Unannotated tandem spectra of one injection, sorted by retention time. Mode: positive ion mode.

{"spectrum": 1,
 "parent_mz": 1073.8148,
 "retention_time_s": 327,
 "mz_values": [1073.8228, 724.5353, 723.5379, 664.4679],
 "intensity_values": [83, 8, 100, 13]}

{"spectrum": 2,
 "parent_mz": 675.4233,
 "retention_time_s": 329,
 "mz_values": [675.4227, 184.0730],
 "intensity_values": [93, 100]}

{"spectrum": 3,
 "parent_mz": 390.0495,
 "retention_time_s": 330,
 "mz_values": [372.2116, 355.2740, 355.2611, 355.2046, 355.0725, 349.0609, 312.9360, 263.2379, 243.1154, 149.0570, 149.0227, 147.0661, 130.0529, 129.0589, 111.0893, 111.0465, 101.0618, 88.1138],
 "intensity_values": [18, 94, 26, 15, 35, 100, 33, 15, 15, 23, 65, 17, 32, 16, 15, 43, 19, 44]}

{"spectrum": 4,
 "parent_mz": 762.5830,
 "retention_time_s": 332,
 "mz_values": [762.5811, 704.5221, 184.0725],
 "intensity_values": [54, 100, 14]}

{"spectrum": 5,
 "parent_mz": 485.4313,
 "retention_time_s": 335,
 "mz_values": [485.4279, 468.4433, 468.4045, 467.3534, 454.2380, 256.2607, 59.0625],
 "intensity_values": [100, 6, 2, 6, 3, 4, 39]}

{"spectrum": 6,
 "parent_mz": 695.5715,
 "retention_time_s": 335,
 "mz_values": [695.5645, 693.3214, 636.4894, 580.5433, 512.5016, 482.4890],
 "intensity_values": [100, 2, 24, 12, 9, 2]}

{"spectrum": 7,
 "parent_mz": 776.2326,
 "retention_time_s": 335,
 "mz_values": [776.2366, 741.2136, 741.1846, 717.4435, 689.5516, 593.4650, 593.4409, 519.1415, 503.1085, 445.1215, 429.0961, 371.1029, 355.0674, 341.0176, 297.0848, 281.0494, 185.0738, 184.0722],
 "intensity_values": [100, 12, 7, 9, 8, 11, 6, 11, 9, 18, 9, 29, 26, 9, 6, 11, 11, 55]}

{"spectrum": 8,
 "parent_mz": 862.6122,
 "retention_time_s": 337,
 "mz_values": [862.6130, 804.5535, 775.5732, 184.0733],
 "intensity_values": [28, 100, 5, 8]}

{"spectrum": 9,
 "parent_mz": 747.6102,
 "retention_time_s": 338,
 "mz_values": [747.6042, 689.5583, 469.3283, 184.0728],
 "intensity_values": [100, 95, 4, 38]}

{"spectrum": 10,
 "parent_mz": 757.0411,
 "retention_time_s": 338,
 "mz_values": [757.0308, 755.5184, 754.5649, 743.4558, 712.5293, 711.5418, 698.4435, 652.4756, 619.4730, 619.4510, 528.4965, 528.4601, 219.1726, 186.0760, 185.0755, 184.0729, 124.9986],
 "intensity_values": [49, 6, 4, 6, 6, 50, 4, 13, 6, 8, 7, 5, 5, 11, 28, 100, 5]}

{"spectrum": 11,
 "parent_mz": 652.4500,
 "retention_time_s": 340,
 "mz_values": [652.4497, 635.3999, 635.3698, 617.4808, 594.4621, 551.3405, 551.3181, 495.2666, 439.2083, 301.1619, 301.1239, 102.1294, 102.1066, 101.1096, 60.0822],
 "intensity_values": [100, 12, 3, 8, 1, 10, 7, 6, 10, 2, 1, 20, 1, 5, 1]}

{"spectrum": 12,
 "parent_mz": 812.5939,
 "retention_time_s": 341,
 "mz_values": [812.5944, 754.5382, 184.0719],
 "intensity_values": [42, 100, 11]}

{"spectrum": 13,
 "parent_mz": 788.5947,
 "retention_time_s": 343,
 "mz_values": [788.5944, 730.5388, 184.0731],
 "intensity_values": [30, 100, 12]}

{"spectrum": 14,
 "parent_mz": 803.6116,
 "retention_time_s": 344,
 "mz_values": [786.5322, 744.4655, 730.4707, 620.4741, 413.2668, 221.1807, 220.1776, 219.1744],
 "intensity_values": [39, 12, 4, 12, 10, 20, 78, 100]}

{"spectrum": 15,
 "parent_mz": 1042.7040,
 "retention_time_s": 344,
 "mz_values": [1042.7163, 1025.6857, 1007.6735, 863.6485, 845.6147, 539.5206, 521.5114, 520.5124],
 "intensity_values": [19, 100, 44, 6, 7, 5, 19, 10]}

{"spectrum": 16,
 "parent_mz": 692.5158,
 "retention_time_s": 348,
 "mz_values": [414.2705, 413.2683, 302.1447, 301.1420, 185.0750, 184.0730],
 "intensity_values": [88, 67, 16, 27, 6, 100]}

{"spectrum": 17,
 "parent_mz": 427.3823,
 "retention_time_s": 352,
 "mz_values": [427.3790, 367.3506, 344.9854, 324.3181, 319.1864, 185.1425, 185.1167, 139.1086, 97.0695, 71.0852],
 "intensity_values": [67, 23, 6, 22, 11, 4, 100, 18, 18, 10]}

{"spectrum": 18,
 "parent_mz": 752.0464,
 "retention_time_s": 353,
 "mz_values": [752.0473, 726.5626, 725.5563, 719.5070, 719.4696, 719.4448, 666.5187, 666.4880, 666.4423, 595.4511, 569.4550, 542.4865, 185.0711, 184.0714],
 "intensity_values": [18, 8, 100, 9, 9, 10, 4, 29, 4, 17, 6, 29, 6, 27]}

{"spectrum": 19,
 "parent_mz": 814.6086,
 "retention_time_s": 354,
 "mz_values": [814.6102, 756.5543, 184.0724],
 "intensity_values": [32, 100, 10]}

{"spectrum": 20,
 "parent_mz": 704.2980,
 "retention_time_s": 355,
 "mz_values": [702.3289, 686.5671, 185.0751, 184.0724, 124.9992],
 "intensity_values": [6, 11, 32, 100, 7]}

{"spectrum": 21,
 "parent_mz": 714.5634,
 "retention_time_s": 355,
 "mz_values": [704.5764, 703.5731, 666.4802, 573.4855, 542.4932, 184.0720],
 "intensity_values": [6, 100, 29, 84, 14, 26]}

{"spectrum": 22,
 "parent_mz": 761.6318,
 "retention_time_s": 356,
 "mz_values": [761.6235, 703.5755, 184.0731],
 "intensity_values": [23, 100, 22]}

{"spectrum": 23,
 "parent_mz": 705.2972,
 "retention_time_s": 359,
 "mz_values": [186.0779, 185.0765, 184.0736],
 "intensity_values": [12, 30, 100]}

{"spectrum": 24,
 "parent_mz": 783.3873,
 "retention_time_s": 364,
 "mz_values": [781.0767, 185.0752, 184.0723, 124.9993],
 "intensity_values": [12, 35, 100, 6]}

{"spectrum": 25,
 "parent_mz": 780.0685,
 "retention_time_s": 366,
 "mz_values": [780.0656, 778.5253, 778.0656, 721.4783, 720.4680, 719.4589, 597.4756, 596.4700, 595.4626, 184.0724],
 "intensity_values": [4, 10, 8, 12, 33, 9, 9, 45, 8, 100]}

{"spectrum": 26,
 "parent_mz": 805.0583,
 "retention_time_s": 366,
 "mz_values": [805.0564, 746.4876, 745.4728, 622.4872, 621.4874, 599.5004, 465.2426, 184.0745, 146.9829],
 "intensity_values": [13, 27, 100, 14, 90, 15, 4, 6, 8]}

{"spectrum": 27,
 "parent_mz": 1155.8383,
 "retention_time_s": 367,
 "mz_values": [1155.8274, 1124.8182, 805.5651, 804.5706, 804.5323, 782.6118, 782.5936, 780.5659, 778.5191, 752.5875, 752.5597, 751.5765, 725.5620, 725.5249, 719.4645, 692.5110, 568.4957],
 "intensity_values": [100, 2, 4, 9, 11, 1, 2, 2, 11, 2, 1, 32, 9, 3, 3, 3, 1]}

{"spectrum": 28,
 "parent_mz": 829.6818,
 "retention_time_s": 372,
 "mz_values": [829.6768, 771.5746, 770.4820, 769.4789, 646.4885, 645.4879, 624.5042, 184.0727],
 "intensity_values": [16, 13, 100, 10, 77, 13, 8, 7]}

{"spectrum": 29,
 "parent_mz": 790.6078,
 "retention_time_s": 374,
 "mz_values": [732.5557, 184.0730],
 "intensity_values": [100, 17]}

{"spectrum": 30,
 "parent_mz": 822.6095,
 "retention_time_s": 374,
 "mz_values": [815.5764, 764.5582, 763.4839, 754.5435, 740.5774, 681.4923, 184.0725],
 "intensity_values": [6, 100, 12, 8, 18, 8, 72]}

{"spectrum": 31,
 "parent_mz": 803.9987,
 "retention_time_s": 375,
 "mz_values": [801.9966, 784.5744, 783.5706, 782.5719, 745.4741, 621.4877, 599.5136, 185.0764, 184.0734],
 "intensity_values": [7, 21, 70, 86, 100, 63, 8, 10, 79]}

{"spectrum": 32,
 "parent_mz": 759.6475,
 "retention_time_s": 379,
 "mz_values": [757.1548, 497.3447, 496.3399, 185.0750, 184.9619, 184.8575, 184.0730, 125.0001, 86.0977],
 "intensity_values": [23, 6, 4, 40, 6, 7, 100, 10, 5]}

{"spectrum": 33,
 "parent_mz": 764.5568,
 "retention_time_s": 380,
 "mz_values": [623.5038, 579.5339],
 "intensity_values": [100, 17]}

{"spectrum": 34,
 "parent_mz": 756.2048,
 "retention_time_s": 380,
 "mz_values": [185.0725, 184.0734],
 "intensity_values": [5, 100]}

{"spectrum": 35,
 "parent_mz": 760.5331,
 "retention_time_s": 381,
 "mz_values": [758.1539, 186.0774, 185.0757, 184.0730, 125.0002],
 "intensity_values": [14, 31, 53, 100, 7]}

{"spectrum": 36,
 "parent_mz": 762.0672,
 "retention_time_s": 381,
 "mz_values": [187.0800, 186.0777, 185.0764, 184.0733, 125.0001],
 "intensity_values": [5, 32, 42, 100, 5]}

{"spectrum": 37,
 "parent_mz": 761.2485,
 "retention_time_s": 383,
 "mz_values": [186.0775, 185.0762, 184.0732, 124.9997],
 "intensity_values": [22, 37, 100, 4]}

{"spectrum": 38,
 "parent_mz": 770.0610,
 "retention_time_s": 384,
 "mz_values": [770.0612, 760.5814, 759.5711, 758.5679, 722.4803, 721.4815, 598.4889, 597.4847, 581.5421, 580.5388, 579.5338, 184.0730],
 "intensity_values": [19, 6, 84, 100, 11, 15, 8, 11, 16, 60, 11, 38]}

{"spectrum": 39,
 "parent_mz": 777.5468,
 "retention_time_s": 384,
 "mz_values": [777.5435, 772.5073, 761.4401, 759.5807, 758.5715, 758.5489, 737.4459, 664.2804, 649.4281, 605.5598, 575.5047, 575.4825, 521.3010, 502.3294, 490.2937, 478.3259, 443.2573, 184.0719],
 "intensity_values": [100, 1, 1, 1, 2, 1, 1, 1, 5, 1, 3, 1, 1, 10, 1, 9, 1, 2]}

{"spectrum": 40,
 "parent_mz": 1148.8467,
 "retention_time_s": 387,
 "mz_values": [1148.8461, 782.5651, 781.5543, 780.5533, 759.5787, 758.5714, 722.4852, 721.4763, 184.0752],
 "intensity_values": [58, 5, 48, 100, 36, 74, 5, 8, 7]}

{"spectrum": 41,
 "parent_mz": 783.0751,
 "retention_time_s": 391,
 "mz_values": [783.0704, 781.5598, 780.5539, 759.5741, 758.5734, 184.0729],
 "intensity_values": [4, 9, 10, 7, 9, 100]}

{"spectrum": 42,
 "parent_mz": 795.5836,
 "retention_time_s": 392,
 "mz_values": [795.5781, 785.5898, 784.5854, 778.5580, 747.4955, 623.4991, 579.5338, 184.0722],
 "intensity_values": [73, 7, 100, 10, 12, 9, 56, 16]}

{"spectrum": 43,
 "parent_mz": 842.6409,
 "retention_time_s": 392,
 "mz_values": [842.6379, 784.5867, 184.0726],
 "intensity_values": [24, 100, 10]}

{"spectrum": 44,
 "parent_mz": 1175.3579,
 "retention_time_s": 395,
 "mz_values": [1175.3557, 808.5780, 807.5693, 806.5671, 786.5868, 785.5903, 784.5832, 782.5673, 782.5415, 781.5469, 780.5505, 759.5682, 758.5731, 748.4905, 747.5405, 746.6024, 721.4966, 184.0747],
 "intensity_values": [100, 30, 52, 61, 13, 48, 71, 14, 4, 19, 26, 13, 31, 5, 3, 5, 4, 10]}

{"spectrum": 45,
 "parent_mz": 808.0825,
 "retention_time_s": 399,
 "mz_values": [806.0062, 784.5854, 748.4971, 624.5060, 184.0730],
 "intensity_values": [4, 4, 7, 7, 100]}

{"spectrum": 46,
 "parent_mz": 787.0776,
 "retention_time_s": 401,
 "mz_values": [784.5889, 772.5817, 186.0769, 185.0755, 184.0726],
 "intensity_values": [6, 4, 11, 27, 100]}

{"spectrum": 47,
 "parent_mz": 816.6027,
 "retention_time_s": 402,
 "mz_values": [816.5948, 758.5708, 184.0728],
 "intensity_values": [100, 32, 16]}

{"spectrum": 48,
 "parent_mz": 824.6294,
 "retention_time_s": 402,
 "mz_values": [766.5760, 184.0722],
 "intensity_values": [100, 22]}

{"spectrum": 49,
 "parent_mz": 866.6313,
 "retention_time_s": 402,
 "mz_values": [866.6409, 808.5836, 184.0720],
 "intensity_values": [24, 100, 9]}

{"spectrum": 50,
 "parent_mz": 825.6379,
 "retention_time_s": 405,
 "mz_values": [767.5806, 766.5669, 742.5842, 724.5271, 601.5194, 186.0788, 185.0770, 184.0729],
 "intensity_values": [100, 8, 14, 17, 5, 5, 9, 58]}

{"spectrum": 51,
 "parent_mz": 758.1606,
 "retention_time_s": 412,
 "mz_values": [184.0731],
 "intensity_values": [100]}

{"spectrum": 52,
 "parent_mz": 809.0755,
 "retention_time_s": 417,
 "mz_values": [786.6013, 750.5142, 749.5094, 626.5175, 625.5174, 603.5350, 184.0729],
 "intensity_values": [7, 9, 22, 7, 19, 5, 100]}

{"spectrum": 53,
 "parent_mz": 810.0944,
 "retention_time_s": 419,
 "mz_values": [808.0156, 184.0728],
 "intensity_values": [11, 100]}

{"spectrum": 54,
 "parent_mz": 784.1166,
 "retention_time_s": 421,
 "mz_values": [185.0748, 184.0730],
 "intensity_values": [5, 100]}

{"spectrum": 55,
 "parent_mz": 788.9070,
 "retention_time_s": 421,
 "mz_values": [786.0950, 186.0774, 185.0756, 184.0729, 124.9999],
 "intensity_values": [16, 32, 56, 100, 8]}

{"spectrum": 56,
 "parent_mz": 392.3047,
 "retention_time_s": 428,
 "mz_values": [280.1606, 168.0380, 167.0339, 150.0262, 149.0232],
 "intensity_values": [9, 7, 14, 45, 100]}

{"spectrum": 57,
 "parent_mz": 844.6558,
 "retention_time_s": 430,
 "mz_values": [844.6497, 786.6018, 184.0729],
 "intensity_values": [33, 100, 10]}

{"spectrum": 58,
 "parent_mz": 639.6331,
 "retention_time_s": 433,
 "mz_values": [639.6395, 622.3927, 622.3540, 622.3249, 622.3035, 552.5532, 552.5098, 534.5314, 534.4957, 516.5114, 510.2690, 510.1723, 335.1827, 264.2697, 88.1132],
 "intensity_values": [100, 4, 2, 12, 4, 14, 3, 14, 2, 2, 4, 1, 3, 9, 26]}

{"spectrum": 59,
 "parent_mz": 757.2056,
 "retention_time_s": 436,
 "mz_values": [747.6037, 616.6031, 616.5453, 615.5898, 615.5557, 594.5869, 184.0733, 125.0003],
 "intensity_values": [9, 11, 9, 17, 46, 14, 100, 5]}

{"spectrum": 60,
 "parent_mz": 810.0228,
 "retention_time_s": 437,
 "mz_values": [807.6306, 785.6553, 750.5616, 626.5796, 626.5170, 184.0732],
 "intensity_values": [8, 5, 29, 12, 6, 100]}

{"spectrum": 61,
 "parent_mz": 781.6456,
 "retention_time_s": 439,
 "mz_values": [722.5480, 598.5544],
 "intensity_values": [100, 52]}

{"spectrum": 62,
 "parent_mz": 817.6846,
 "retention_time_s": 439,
 "mz_values": [817.6777, 799.6686, 759.6332, 758.5198, 465.3483, 184.0731],
 "intensity_values": [100, 3, 47, 7, 2, 26]}

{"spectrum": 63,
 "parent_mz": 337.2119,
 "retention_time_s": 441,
 "mz_values": [337.2107, 59.0623],
 "intensity_values": [57, 100]}

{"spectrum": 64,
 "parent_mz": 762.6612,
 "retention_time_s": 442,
 "mz_values": [760.1713, 510.3554, 492.3448, 184.9607, 184.0721, 124.9995],
 "intensity_values": [19, 8, 5, 6, 100, 8]}

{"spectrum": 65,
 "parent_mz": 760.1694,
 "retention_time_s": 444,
 "mz_values": [185.0763, 184.0734],
 "intensity_values": [4, 100]}

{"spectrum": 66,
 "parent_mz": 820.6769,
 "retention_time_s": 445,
 "mz_values": [762.6027, 184.0736],
 "intensity_values": [100, 21]}

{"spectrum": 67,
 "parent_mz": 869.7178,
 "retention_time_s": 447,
 "mz_values": [869.7160, 811.6719, 184.0726],
 "intensity_values": [25, 100, 14]}

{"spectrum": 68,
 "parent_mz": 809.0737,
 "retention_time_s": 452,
 "mz_values": [791.6573, 790.6522, 749.5633, 749.5287, 749.5017, 646.6222, 628.6050, 625.5723, 625.5173, 610.5967, 264.2708, 262.2528, 184.0734],
 "intensity_values": [6, 100, 21, 7, 6, 5, 46, 15, 12, 12, 11, 20, 16]}

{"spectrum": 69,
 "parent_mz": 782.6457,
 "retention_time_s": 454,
 "mz_values": [764.6395, 723.4993, 641.5790, 620.5942, 602.5894, 599.5062, 584.5799, 262.2532, 184.0728],
 "intensity_values": [100, 25, 4, 8, 44, 15, 11, 19, 90]}

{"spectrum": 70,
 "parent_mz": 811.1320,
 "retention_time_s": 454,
 "mz_values": [788.6205, 752.5298, 751.5251, 627.5321, 605.5519, 184.0728],
 "intensity_values": [4, 7, 27, 23, 8, 100]}

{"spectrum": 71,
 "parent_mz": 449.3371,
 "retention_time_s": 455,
 "mz_values": [449.3414, 431.4132, 419.3062, 410.3184, 162.9433, 59.0620],
 "intensity_values": [100, 4, 29, 8, 8, 67]}

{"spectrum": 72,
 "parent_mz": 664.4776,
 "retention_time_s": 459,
 "mz_values": [608.3964, 607.3896, 552.3334, 551.3304, 496.2711, 495.2673, 440.2077, 439.2043],
 "intensity_values": [100, 15, 68, 19, 55, 28, 15, 10]}

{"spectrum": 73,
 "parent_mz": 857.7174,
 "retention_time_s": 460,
 "mz_values": [799.6643, 184.0732],
 "intensity_values": [100, 15]}

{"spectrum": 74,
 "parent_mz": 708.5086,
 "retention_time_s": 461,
 "mz_values": [708.5105, 663.4523, 607.3931, 551.3276, 495.2709],
 "intensity_values": [100, 55, 21, 13, 9]}

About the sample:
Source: Homo sapiens
Study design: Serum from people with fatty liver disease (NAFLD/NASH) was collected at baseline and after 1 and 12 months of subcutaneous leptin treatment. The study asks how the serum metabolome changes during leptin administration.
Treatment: subcutaneous leptin
Method: positive mode QTOF
Material: serum
Time: 1 month
Clinical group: fatty liver disease (NAFLD)
Project: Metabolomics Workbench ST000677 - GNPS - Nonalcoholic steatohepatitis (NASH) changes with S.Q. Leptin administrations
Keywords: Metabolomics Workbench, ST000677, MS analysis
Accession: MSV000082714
